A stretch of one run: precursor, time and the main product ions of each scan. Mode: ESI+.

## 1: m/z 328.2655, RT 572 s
(75.0255,466)
(98.9851,33)
(116.1077,26)
(117.0731,812)
(174.9907,102)
(253.0000,43)
(286.2190,322)
(328.2672,999)

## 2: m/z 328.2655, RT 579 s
(75.0254,999)
(98.9849,54)
(117.0737,565)
(242.2287,125)
(286.2191,239)

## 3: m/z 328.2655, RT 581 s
(75.0255,515)
(98.9831,79)
(117.0726,836)
(174.9932,85)
(176.9971,50)
(286.2180,135)
(328.2656,999)

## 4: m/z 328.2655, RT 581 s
(43.0526,52)
(75.0252,999)
(98.9838,198)
(101.0695,57)
(117.0066,45)
(117.0726,274)
(286.2202,136)

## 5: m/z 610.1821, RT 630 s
(73.0472,31)
(147.0650,64)
(221.0844,165)
(266.9993,42)
(281.0496,105)
(355.0700,999)
(400.9788,45)
(415.0321,92)
(610.1829,133)

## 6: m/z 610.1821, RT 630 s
(45.0145,51)
(73.0468,999)
(74.0460,46)
(147.0656,321)
(207.0336,58)
(221.0830,738)
(266.9979,764)
(267.9950,80)
(268.9847,47)
(281.0499,452)
(282.0529,49)
(326.9662,50)
(341.0180,89)
(355.0693,409)
(356.0721,48)
(400.9840,244)
(415.0352,59)

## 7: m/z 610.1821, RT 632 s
(221.0841,172)
(266.9989,41)
(281.0508,144)
(282.0496,39)
(355.0684,999)
(356.0655,48)
(400.9845,74)
(415.0330,54)
(416.0297,32)
(577.1277,33)
(610.1797,143)

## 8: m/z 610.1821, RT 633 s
(73.0464,999)
(147.0648,581)
(191.0220,33)
(207.0312,70)
(221.0835,341)
(266.9980,340)
(281.0499,344)
(326.9636,79)
(355.0682,230)
(400.9823,145)

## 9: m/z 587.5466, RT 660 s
(123.0422,21)
(331.2736,8)
(587.5469,999)

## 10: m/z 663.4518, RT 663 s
(57.0694,95)
(383.1386,162)
(439.2021,514)
(495.2649,999)
(496.2680,58)
(551.3265,135)

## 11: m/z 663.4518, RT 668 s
(57.0702,38)
(327.0765,75)
(364.1785,53)
(383.1407,253)
(439.2050,412)
(440.1985,39)
(495.1181,46)
(495.2648,999)
(496.2731,101)
(551.3264,199)

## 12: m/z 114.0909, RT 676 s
(41.0379,340)
(43.0537,534)
(44.0117,999)
(44.0502,125)
(54.0334,137)
(55.0170,462)
(55.0523,313)
(59.0347,43)
(69.0687,790)
(71.0843,82)
(77.0377,81)
(79.0528,325)
(86.0572,119)
(86.0957,101)
(96.0802,423)
(97.0616,82)
(114.0897,755)

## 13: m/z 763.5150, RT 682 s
(59.0592,307)
(60.0433,128)
(101.0703,999)

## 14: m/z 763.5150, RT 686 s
(59.0593,334)
(60.0429,123)
(101.0697,999)

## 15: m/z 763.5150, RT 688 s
(59.0599,343)
(60.0431,112)
(101.0701,999)

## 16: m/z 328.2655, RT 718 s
(75.0250,472)
(117.0730,999)
(286.2188,289)
(328.2652,649)

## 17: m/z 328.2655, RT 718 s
(75.0252,999)
(117.0732,229)
(133.0836,31)
(175.0025,34)
(286.2174,153)

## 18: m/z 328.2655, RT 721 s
(75.0251,630)
(117.0720,773)
(175.9503,27)
(286.2204,62)
(328.2664,999)

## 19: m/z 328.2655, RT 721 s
(43.0536,35)
(71.0844,46)
(75.0251,999)
(117.0723,423)
(242.2281,48)
(286.2186,162)

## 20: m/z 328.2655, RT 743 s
(75.0252,291)
(117.0720,999)
(286.2182,295)
(328.2664,394)

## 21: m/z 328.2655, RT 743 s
(75.0250,999)
(117.0713,347)
(286.2198,203)

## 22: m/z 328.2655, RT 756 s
(60.0442,34)
(75.0249,311)
(76.0286,39)
(98.9812,35)
(117.0722,999)
(286.2187,330)
(328.2667,588)

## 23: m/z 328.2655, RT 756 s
(75.0250,999)
(107.0841,51)
(117.0729,253)
(133.9821,51)
(286.2181,245)

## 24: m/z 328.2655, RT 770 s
(75.0252,406)
(117.0721,936)
(242.2227,55)
(286.2179,350)
(286.2534,39)
(328.2643,999)

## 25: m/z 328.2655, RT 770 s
(43.0536,43)
(45.0331,57)
(71.0843,46)
(75.0252,999)
(117.0726,305)
(286.2180,247)
(328.2672,43)

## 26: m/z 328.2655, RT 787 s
(71.0843,38)
(75.0255,311)
(117.0728,999)
(286.2192,336)
(328.2674,943)

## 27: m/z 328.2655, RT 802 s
(46.9929,75)
(59.0587,48)
(75.0256,434)
(117.0731,999)
(286.2198,233)
(311.2111,35)
(328.2672,962)

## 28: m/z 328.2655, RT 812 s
(75.0255,392)
(117.0724,999)
(169.8747,65)
(246.8612,356)
(286.2221,218)
(328.2666,897)

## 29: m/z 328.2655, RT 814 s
(75.0257,340)
(117.0734,999)
(246.8614,364)
(286.2191,268)
(286.8920,31)
(328.2668,942)

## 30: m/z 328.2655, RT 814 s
(75.0256,999)
(117.0733,238)
(118.0302,33)
(172.8617,120)
(202.8707,72)
(246.8621,94)
(286.2199,264)

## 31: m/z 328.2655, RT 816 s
(75.0255,453)
(101.1047,34)
(117.0729,999)
(246.8629,136)
(286.2194,179)
(328.2659,610)

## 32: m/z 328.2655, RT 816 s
(75.0256,999)
(117.0719,149)
(286.2193,175)

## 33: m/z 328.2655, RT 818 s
(75.0254,604)
(117.0728,999)
(246.8628,165)
(286.2184,249)
(328.2667,943)

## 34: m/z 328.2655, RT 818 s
(71.0849,62)
(75.0256,999)
(117.0721,200)
(172.8609,37)
(246.8609,35)
(286.2192,196)

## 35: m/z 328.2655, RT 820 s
(75.0255,516)
(117.0724,999)
(246.8618,150)
(286.2194,258)
(328.2662,896)

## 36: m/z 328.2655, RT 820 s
(71.0870,33)
(75.0255,999)
(88.0572,39)
(117.0719,210)
(202.8746,35)
(246.8622,60)
(286.2192,226)

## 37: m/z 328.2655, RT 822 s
(75.0253,556)
(117.0720,979)
(226.9323,32)
(246.8614,154)
(268.9044,52)
(286.2188,277)
(328.2659,999)

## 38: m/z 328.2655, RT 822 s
(71.0850,36)
(75.0255,999)
(117.0724,312)
(172.8614,45)
(202.8727,32)
(286.2202,164)

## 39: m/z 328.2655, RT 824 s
(75.0253,424)
(117.0728,999)
(245.8671,41)
(286.2196,314)
(328.2667,759)

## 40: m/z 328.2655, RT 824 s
(46.9936,31)
(57.0684,35)
(75.0256,999)
(117.0726,227)
(202.8705,32)
(242.2286,40)
(286.2202,213)

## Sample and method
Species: Penicillium atrosanguineum
MS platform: 6545 Q-TOF LC/MS
Preparation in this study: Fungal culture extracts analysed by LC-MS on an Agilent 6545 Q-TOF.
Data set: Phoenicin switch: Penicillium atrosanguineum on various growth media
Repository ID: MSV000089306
